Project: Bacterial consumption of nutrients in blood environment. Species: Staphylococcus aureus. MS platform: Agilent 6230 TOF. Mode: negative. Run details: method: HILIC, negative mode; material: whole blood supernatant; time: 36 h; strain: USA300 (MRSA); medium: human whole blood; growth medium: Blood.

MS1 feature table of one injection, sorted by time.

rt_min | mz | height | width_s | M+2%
11.02 | 337.076 | 2.0e4 | 26 | -
11.02 | 704.804 | 1.2e4 | 49 | -
11.04 | 226.052 | 6.3e3 | 5 | -
11.07 | 762.329 | 1.1e4 | 7 | -
11.07 | 772.787 | 8.1e3 | 55 | -
11.07 | 256.902 | 6.6e3 | 18 | -
11.11 | 198.951 | 1.1e4 | 30 | -
11.12 | 296.099 | 1.6e4 | 22 | -
11.12 | 474.842 | 1.0e4 | 86 | -
11.12 | 762.762 | 7.6e3 | 62 | -
11.12 | 628.791 | 6.4e3 | 83 | -
11.14 | 748.314 | 2.3e4 | 7 | 51
11.14 | 758.342 | 1.3e4 | 7 | -
11.14 | 712.337 | 8.0e3 | 7 | -
11.14 | 611.289 | 7.1e3 | 7 | -
11.14 | 188.916 | 6.5e3 | 35 | -
11.16 | 657.295 | 2.4e4 | 8 | -
11.17 | 542.830 | 1.0e4 | 69 | -
11.17 | 250.123 | 7.9e3 | 7 | -
11.17 | 270.881 | 7.3e3 | 30 | -
11.19 | 364.087 | 2.9e4 | 12 | -
11.19 | 254.904 | 1.3e4 | 80 | -
11.19 | 732.320 | 1.1e4 | 7 | -
11.22 | 682.327 | 2.2e4 | 7 | -
11.22 | 1038.000 | 7.0e3 | 17 | -
11.24 | 250.128 | 8.5e3 | 29 | -
11.24 | 796.319 | 8.1e3 | 8 | -
11.24 | 127.987 | 7.4e3 | 77 | -
11.24 | 704.288 | 6.8e3 | 5 | -
11.26 | 340.066 | 6.6e3 | 17 | -
11.27 | 378.102 | 2.8e4 | 10 | -
11.29 | 90.134 | 1.3e4 | 9 | -
11.29 | 217.017 | 8.5e3 | 17 | -
11.29 | 192.969 | 6.4e3 | 11 | -
11.29 | 152.988 | 6.3e3 | 12 | -
11.31 | 86.986 | 3.2e4 | 44 | -
11.31 | 775.325 | 1.5e4 | 7 | 43
11.31 | 334.930 | 9.3e3 | 40 | -
11.31 | 275.003 | 7.5e3 | 22 | -
11.32 | 268.055 | 8.6e3 | 4 | -
11.32 | 310.115 | 6.2e3 | 7 | -
11.34 | 222.048 | 2.7e4 | 8 | -
11.34 | 290.037 | 1.6e4 | 7 | -
11.36 | 280.913 | 1.4e4 | 16 | -
11.36 | 155.004 | 1.2e4 | 29 | -
11.36 | 226.048 | 9.3e3 | 16 | -
11.37 | 279.077 | 1.6e4 | 23 | -
11.37 | 296.977 | 8.3e3 | 40 | -
11.37 | 252.056 | 7.8e3 | 7 | -
11.39 | 262.089 | 2.4e4 | 22 | -
11.41 | 620.843 | 1.4e4 | 60 | -
11.41 | 390.881 | 1.2e4 | 58 | -
11.41 | 216.020 | 8.4e3 | 72 | -
11.41 | 756.807 | 6.4e3 | 48 | -
11.42 | 678.801 | 8.5e3 | 54 | -
11.46 | 610.816 | 9.3e3 | 59 | -
11.46 | 194.100 | 8.7e3 | 15 | -
11.46 | 164.954 | 7.2e3 | 58 | -
11.47 | 468.895 | 1.9e4 | 53 | -
11.47 | 322.893 | 1.3e4 | 71 | -
11.47 | 275.007 | 7.9e3 | 7 | -
11.47 | 199.069 | 7.6e3 | 5 | -
11.49 | 452.921 | 1.2e4 | 32 | -
11.49 | 267.058 | 8.4e3 | 6 | -
11.51 | 238.931 | 1.7e4 | 42 | -
11.51 | 536.882 | 1.7e4 | 56 | -
11.51 | 688.826 | 9.2e3 | 50 | -
11.51 | 672.848 | 8.7e3 | 21 | -
11.51 | 442.894 | 6.6e3 | 37 | -
11.52 | 280.918 | 1.1e4 | 8 | -
11.52 | 604.867 | 1.1e4 | 45 | -
11.52 | 458.868 | 1.0e4 | 52 | -
11.52 | 526.855 | 8.4e3 | 49 | -
11.52 | 240.930 | 6.8e3 | 10 | -
11.52 | 746.790 | 6.7e3 | 21 | -
11.54 | 306.919 | 1.1e4 | 43 | -
11.54 | 219.954 | 6.9e3 | 13 | -
11.56 | 356.179 | 1.7e4 | 13 | -
11.56 | 594.841 | 9.5e3 | 40 | -
11.56 | 662.827 | 6.8e3 | 27 | -
11.56 | 284.010 | 6.4e3 | 10 | -
11.57 | 104.953 | 2.7e4 | 62 | -
11.57 | 297.151 | 1.4e4 | 144 | -
11.57 | 375.139 | 7.4e3 | 9 | -
11.57 | 1037.991 | 7.0e3 | 16 | -
11.57 | 374.906 | 6.9e3 | 40 | -
11.59 | 96.969 | 2.2e4 | 99 | -
11.59 | 307.149 | 2.1e4 | 9 | -
11.59 | 216.022 | 8.4e3 | 15 | -
11.59 | 312.170 | 8.0e3 | 63 | -
11.59 | 270.055 | 7.6e3 | 10 | -
11.59 | 277.000 | 6.6e3 | 7 | -
11.61 | 286.027 | 2.4e4 | 24 | -
11.61 | 223.044 | 2.2e4 | 30 | -
11.61 | 334.932 | 1.4e4 | 25 | -
11.61 | 205.965 | 8.7e3 | 13 | -
11.61 | 246.937 | 7.8e3 | 34 | -
11.61 | 340.067 | 7.1e3 | 12 | -
11.61 | 421.146 | 7.1e3 | 7 | -
11.61 | 333.933 | 6.6e3 | 30 | -
11.62 | 283.008 | 2.4e4 | 26 | -
11.62 | 206.960 | 2.4e4 | 10 | -
11.62 | 318.116 | 2.2e4 | 16 | -
11.62 | 160.954 | 1.5e4 | 27 | -
11.62 | 297.045 | 1.4e4 | 6 | -
11.62 | 342.996 | 1.3e4 | 8 | -
11.62 | 339.218 | 1.3e4 | 7 | -
11.62 | 344.991 | 1.1e4 | 7 | -
11.62 | 226.046 | 1.0e4 | 12 | -
11.62 | 178.943 | 1.0e4 | 28 | -
11.62 | 159.063 | 9.5e3 | 30 | -
11.62 | 89.024 | 9.4e3 | 122 | -
11.62 | 349.061 | 8.8e3 | 4 | -
11.62 | 365.035 | 8.6e3 | 12 | -
11.62 | 417.045 | 8.2e3 | 5 | -
11.62 | 298.936 | 8.1e3 | 4 | -
11.62 | 224.995 | 7.7e3 | 13 | -
11.62 | 360.984 | 7.5e3 | 5 | -
11.62 | 295.040 | 7.0e3 | 8 | -
11.62 | 318.942 | 6.3e3 | 15 | -
11.62 | 200.935 | 6.2e3 | 24 | -
11.64 | 311.167 | 3.1e4 | 165 | -
11.64 | 230.074 | 2.9e4 | 6 | -
11.64 | 325.183 | 2.7e4 | 162 | -
11.64 | 156.962 | 2.3e4 | 26 | -
11.64 | 220.954 | 1.9e4 | 8 | -
11.64 | 145.973 | 1.8e4 | 16 | -
11.64 | 286.950 | 1.7e4 | 21 | -
11.64 | 176.945 | 1.7e4 | 17 | -
11.64 | 90.139 | 1.4e4 | 18 | -
11.64 | 248.039 | 1.3e4 | 43 | -
11.64 | 203.966 | 1.2e4 | 22 | -
11.64 | 141.985 | 1.2e4 | 44 | -
11.64 | 192.937 | 1.2e4 | 20 | -
11.64 | 157.008 | 1.1e4 | 38 | -
11.64 | 219.960 | 8.7e3 | 6 | -
11.64 | 224.949 | 7.8e3 | 16 | -
11.64 | 289.056 | 7.1e3 | 11 | -
11.64 | 314.923 | 6.7e3 | 6 | -
11.64 | 240.933 | 6.6e3 | 5 | -
11.66 | 111.875 | 1.3e4 | 17 | -
11.66 | 192.975 | 1.1e4 | 17 | -
11.66 | 292.993 | 7.6e3 | 11 | -
11.66 | 276.943 | 6.6e3 | 5 | -
11.67 | 274.176 | 2.1e4 | 8 | -
11.67 | 217.015 | 1.1e4 | 22 | -
11.67 | 1038.011 | 7.6e3 | 27 | -
11.69 | 182.029 | 2.6e4 | 10 | -
11.69 | 155.007 | 2.4e4 | 17 | -
11.69 | 493.016 | 2.4e4 | 14 | 28
11.69 | 135.970 | 2.4e4 | 191 | -
11.69 | 136.863 | 2.2e4 | 34 | -
11.69 | 605.142 | 1.7e4 | 16 | 25
11.69 | 178.841 | 1.5e4 | 83 | -
11.69 | 240.091 | 1.1e4 | 10 | -
11.69 | 176.842 | 1.0e4 | 103 | -
11.69 | 162.941 | 7.6e3 | 16 | -
11.69 | 462.877 | 7.5e3 | 28 | -
11.69 | 446.900 | 6.7e3 | 8 | -
11.71 | 190.928 | 3.0e4 | 11 | -
11.71 | 294.951 | 2.0e4 | 9 | -
11.71 | 148.952 | 1.7e4 | 12 | -
11.71 | 134.948 | 1.7e4 | 26 | -
11.71 | 259.952 | 1.1e4 | 57 | -
11.71 | 189.931 | 7.5e3 | 11 | -
11.71 | 150.946 | 6.4e3 | 5 | -
11.72 | 103.976 | 2.5e4 | 29 | -
11.72 | 160.976 | 2.2e4 | 18 | -
11.72 | 153.973 | 1.9e4 | 33 | -
11.74 | 291.166 | 2.8e4 | 12 | -
11.74 | 1021.658 | 1.2e4 | 33 | -
11.74 | 320.890 | 1.0e4 | 16 | -
11.74 | 508.871 | 9.3e3 | 16 | -
11.74 | 524.846 | 7.5e3 | 78 | -
11.76 | 172.865 | 3.0e4 | 16 | -
11.76 | 119.946 | 2.9e4 | 26 | -
11.76 | 180.896 | 2.3e4 | 18 | -
11.76 | 172.940 | 2.0e4 | 21 | -
11.76 | 126.880 | 1.3e4 | 19 | -
11.76 | 424.906 | 1.2e4 | 11 | -
11.76 | 326.907 | 1.2e4 | 10 | -
11.76 | 145.970 | 9.1e3 | 5 | -
11.76 | 182.892 | 8.7e3 | 18 | -
11.76 | 460.880 | 8.4e3 | 19 | -
11.76 | 522.322 | 7.0e3 | 24 | -
11.77 | 326.910 | 1.1e4 | 17 | -
11.77 | 136.903 | 7.3e3 | 17 | -
11.77 | 243.948 | 6.6e3 | 24 | -
11.77 | 324.930 | 6.5e3 | 10 | -
11.79 | 554.866 | 8.3e3 | 9 | -
11.81 | 356.921 | 2.0e4 | 80 | -
11.81 | 258.919 | 1.7e4 | 11 | -
11.81 | 402.913 | 8.0e3 | 17 | -
11.81 | 262.934 | 7.6e3 | 8 | -
11.81 | 182.025 | 6.5e3 | 8 | -
11.82 | 440.886 | 1.8e4 | 76 | 24
11.82 | 570.843 | 1.4e4 | 69 | -
11.82 | 560.828 | 7.9e3 | 9 | -
11.82 | 528.858 | 7.3e3 | 68 | -
11.82 | 592.832 | 6.4e3 | 20 | -
11.86 | 718.303 | 1.0e4 | 11 | 54
11.86 | 616.837 | 8.3e3 | 12 | -
11.86 | 145.973 | 7.3e3 | 27 | -
11.86 | 638.820 | 7.2e3 | 65 | -
11.86 | 250.956 | 6.5e3 | 9 | -
11.87 | 456.862 | 1.0e4 | 24 | -
11.87 | 586.820 | 1.0e4 | 69 | -
11.87 | 628.809 | 7.2e3 | 30 | -
11.87 | 690.783 | 7.1e3 | 42 | -
11.87 | 700.797 | 6.7e3 | 62 | -
11.89 | 191.944 | 7.0e3 | 41 | -
11.89 | 174.857 | 6.7e3 | 8 | -
11.91 | 128.877 | 7.8e3 | 20 | -
11.92 | 476.858 | 1.2e4 | 75 | -
11.92 | 90.137 | 1.1e4 | 8 | -
11.92 | 554.854 | 8.5e3 | 58 | -
11.92 | 616.831 | 8.1e3 | 14 | -
11.92 | 648.795 | 7.1e3 | 70 | -
11.92 | 522.853 | 7.0e3 | 12 | -
11.92 | 492.850 | 6.9e3 | 8 | -
11.94 | 164.835 | 1.4e4 | 20 | -
11.94 | 180.854 | 1.0e4 | 15 | -
11.96 | 983.992 | 2.7e4 | 56 | -
11.96 | 294.885 | 1.1e4 | 46 | -
11.96 | 408.876 | 9.9e3 | 21 | -
11.97 | 388.878 | 1.3e4 | 46 | -
11.97 | 237.984 | 8.7e3 | 45 | -
11.97 | 182.029 | 6.3e3 | 16 | -
11.99 | 544.843 | 1.1e4 | 78 | -
11.99 | 518.836 | 9.5e3 | 75 | -
11.99 | 492.842 | 8.1e3 | 7 | -
11.99 | 560.821 | 7.6e3 | 11 | -
11.99 | 286.935 | 7.1e3 | 9 | -
11.99 | 320.898 | 6.9e3 | 6 | -
11.99 | 497.303 | 6.7e3 | 23 | -
11.99 | 400.906 | 6.2e3 | 18 | -
12.01 | 121.944 | 9.9e3 | 24 | -
12.01 | 358.917 | 7.3e3 | 14 | -
12.01 | 716.778 | 7.2e3 | 67 | -
12.02 | 240.948 | 1.9e4 | 13 | -
12.02 | 318.916 | 1.5e4 | 13 | -
12.02 | 495.303 | 1.4e4 | 24 | -
12.02 | 654.804 | 8.2e3 | 32 | -
12.02 | 360.911 | 6.6e3 | 12 | -
12.02 | 211.970 | 6.2e3 | 6 | -
12.04 | 258.930 | 1.9e4 | 18 | -
12.04 | 300.926 | 1.5e4 | 12 | -
12.04 | 216.951 | 8.7e3 | 10 | -
12.04 | 234.942 | 7.2e3 | 9 | -
12.04 | 314.923 | 6.7e3 | 16 | -
12.06 | 284.930 | 2.7e4 | 51 | -
12.06 | 508.865 | 7.1e3 | 10 | -
12.07 | 188.893 | 2.2e4 | 16 | -
12.07 | 140.867 | 1.9e4 | 19 | -
12.07 | 248.849 | 1.9e4 | 20 | -
12.07 | 246.852 | 1.7e4 | 21 | -
12.07 | 250.847 | 1.6e4 | 19 | -
12.07 | 186.855 | 1.0e4 | 20 | -
12.07 | 146.903 | 7.5e3 | 7 | -
12.07 | 250.950 | 7.4e3 | 17 | -
12.09 | 144.917 | 1.1e4 | 17 | -
12.09 | 175.827 | 9.8e3 | 21 | -
12.09 | 198.926 | 9.2e3 | 7 | -
12.09 | 215.957 | 6.2e3 | 7 | -
12.11 | 402.908 | 1.1e4 | 32 | -
12.11 | 192.887 | 1.0e4 | 20 | -
12.11 | 254.928 | 7.6e3 | 7 | -
12.12 | 190.889 | 1.7e4 | 20 | -
12.12 | 197.853 | 7.1e3 | 11 | -
12.14 | 289.937 | 1.4e4 | 53 | -
12.14 | 208.966 | 8.2e3 | 14 | -
12.16 | 418.891 | 2.9e4 | 67 | -
12.16 | 616.833 | 8.1e3 | 44 | -
12.17 | 632.815 | 1.4e4 | 53 | -
12.17 | 278.910 | 8.6e3 | 32 | -
12.19 | 190.921 | 9.1e3 | 12 | -
12.21 | 392.893 | 1.0e4 | 50 | -
12.21 | 286.929 | 7.0e3 | 20 | -
12.21 | 190.950 | 6.8e3 | 12 | -
12.22 | 668.786 | 6.5e3 | 41 | -
12.22 | 362.905 | 6.3e3 | 11 | -
12.24 | 408.876 | 1.1e4 | 24 | -
12.24 | 305.918 | 9.9e3 | 51 | -
12.24 | 148.949 | 9.6e3 | 58 | -
12.24 | 262.935 | 8.6e3 | 26 | -
12.24 | 420.891 | 7.7e3 | 38 | -
12.26 | 258.935 | 1.8e4 | 32 | -
12.26 | 564.829 | 1.5e4 | 51 | -
12.26 | 548.848 | 1.2e4 | 54 | -
12.26 | 590.834 | 8.7e3 | 57 | -
12.26 | 254.930 | 7.8e3 | 6 | -
12.26 | 419.894 | 6.9e3 | 36 | -
12.27 | 606.816 | 1.2e4 | 68 | -
12.27 | 538.832 | 1.1e4 | 52 | -
12.27 | 1022.650 | 8.2e3 | 6 | -
12.27 | 320.886 | 6.9e3 | 17 | -
12.31 | 486.876 | 1.6e4 | 73 | -
12.31 | 674.800 | 9.1e3 | 67 | -
12.31 | 460.877 | 7.9e3 | 28 | -
12.31 | 622.805 | 7.4e3 | 36 | -
12.31 | 652.803 | 6.6e3 | 55 | -
12.36 | 90.142 | 9.7e3 | 12 | -
12.36 | 522.848 | 8.8e3 | 63 | -
12.36 | 694.786 | 7.3e3 | 47 | -
12.36 | 294.936 | 7.1e3 | 8 | -
12.37 | 268.937 | 1.2e4 | 66 | -
12.37 | 736.770 | 6.9e3 | 61 | -
12.39 | 234.945 | 6.8e3 | 26 | -
12.42 | 283.934 | 8.0e3 | 42 | -
12.42 | 278.914 | 7.1e3 | 17 | -
12.42 | 516.846 | 6.7e3 | 31 | -
12.42 | 628.802 | 6.3e3 | 49 | -
12.44 | 259.950 | 7.1e3 | 22 | -
12.44 | 654.802 | 6.2e3 | 32 | -
12.47 | 502.857 | 2.3e4 | 69 | -
12.47 | 175.960 | 1.5e4 | 71 | -
12.47 | 560.824 | 6.5e3 | 64 | -
12.49 | 294.940 | 8.3e3 | 10 | -
12.49 | 424.889 | 6.8e3 | 6 | -
12.57 | 388.885 | 1.0e4 | 14 | -
12.57 | 155.977 | 9.1e3 | 34 | -
12.59 | 528.860 | 6.4e3 | 12 | -
12.60 | 386.895 | 8.8e3 | 37 | -
12.62 | 110.984 | 1.2e4 | 34 | -
12.62 | 327.142 | 7.9e3 | 6 | -
12.64 | 181.976 | 1.5e4 | 40 | -
12.64 | 300.122 | 9.8e3 | 8 | -
12.64 | 508.866 | 8.7e3 | 33 | -
12.64 | 612.826 | 7.5e3 | 77 | -
12.64 | 86.986 | 7.2e3 | 27 | -
12.64 | 550.848 | 6.4e3 | 34 | -
12.65 | 231.955 | 1.7e4 | 44 | -
12.65 | 215.961 | 1.7e4 | 27 | -
12.65 | 414.885 | 1.1e4 | 143 | -
12.65 | 186.963 | 8.7e3 | 35 | -
12.65 | 196.954 | 8.1e3 | 17 | -
12.65 | 153.974 | 6.8e3 | 7 | -
12.65 | 194.965 | 6.4e3 | 13 | -
12.65 | 218.959 | 6.3e3 | 9 | -
12.65 | 246.939 | 6.3e3 | 16 | -
12.67 | 258.931 | 1.4e4 | 29 | -
12.67 | 136.986 | 1.2e4 | 21 | -
12.67 | 424.896 | 8.7e3 | 13 | -
12.69 | 216.956 | 2.6e4 | 27 | -
12.69 | 248.853 | 1.3e4 | 8 | -
12.69 | 262.945 | 7.8e3 | 20 | -
12.70 | 220.961 | 1.2e4 | 35 | -
12.70 | 162.962 | 8.4e3 | 51 | -
12.70 | 362.917 | 7.5e3 | 7 | -
12.72 | 249.954 | 2.7e4 | 16 | -
12.72 | 171.834 | 1.5e4 | 18 | -
12.72 | 590.825 | 7.1e3 | 14 | -
12.72 | 396.907 | 6.4e3 | 37 | -
12.74 | 190.946 | 1.3e4 | 12 | -
12.74 | 202.961 | 1.1e4 | 23 | -
12.74 | 182.979 | 6.8e3 | 26 | -
12.74 | 480.871 | 6.8e3 | 26 | -
12.74 | 542.842 | 6.3e3 | 41 | -
12.75 | 346.903 | 7.7e3 | 80 | -
12.75 | 189.958 | 7.0e3 | 19 | -
12.77 | 386.898 | 1.1e4 | 32 | -
12.77 | 402.896 | 9.9e3 | 34 | -
12.77 | 388.892 | 9.0e3 | 13 | -
12.77 | 338.972 | 8.9e3 | 11 | -
12.77 | 376.902 | 7.0e3 | 25 | -
12.77 | 382.900 | 6.7e3 | 33 | -
12.79 | 412.892 | 1.1e4 | 49 | -
12.79 | 444.868 | 6.7e3 | 29 | -
12.79 | 508.861 | 6.7e3 | 11 | -
12.80 | 306.935 | 2.5e4 | 43 | -
12.80 | 178.966 | 1.9e4 | 6 | -
12.80 | 400.902 | 9.8e3 | 33 | -
12.80 | 516.844 | 6.9e3 | 5 | -
12.82 | 360.913 | 8.9e3 | 95 | -
12.82 | 416.881 | 7.2e3 | 18 | -
12.84 | 1021.670 | 1.1e4 | 7 | -
12.84 | 281.938 | 9.1e3 | 109 | -
12.84 | 538.831 | 8.3e3 | 30 | -
12.85 | 408.883 | 8.3e3 | 21 | -
12.85 | 506.840 | 6.5e3 | 18 | -
12.85 | 552.830 | 6.4e3 | 54 | -
12.87 | 424.890 | 7.3e3 | 12 | -
12.89 | 460.873 | 8.2e3 | 67 | -
12.90 | 334.919 | 2.0e4 | 29 | -
12.90 | 340.924 | 1.6e4 | 48 | 85
12.92 | 376.908 | 9.4e3 | 21 | -
12.92 | 299.932 | 8.5e3 | 41 | -
12.94 | 300.924 | 3.2e4 | 46 | -
12.94 | 250.946 | 3.0e4 | 38 | -
12.94 | 308.932 | 2.6e4 | 75 | -
12.94 | 399.222 | 2.6e4 | 9 | -
12.94 | 324.928 | 2.2e4 | 33 | -
12.94 | 348.224 | 1.7e4 | 9 | -
12.94 | 276.945 | 1.4e4 | 37 | -
12.94 | 164.835 | 1.4e4 | 20 | -
12.94 | 358.920 | 1.1e4 | 46 | -
12.94 | 410.895 | 9.5e3 | 60 | -
12.94 | 223.950 | 7.1e3 | 25 | -
12.95 | 275.948 | 9.3e3 | 36 | -
12.95 | 522.833 | 6.3e3 | 17 | -
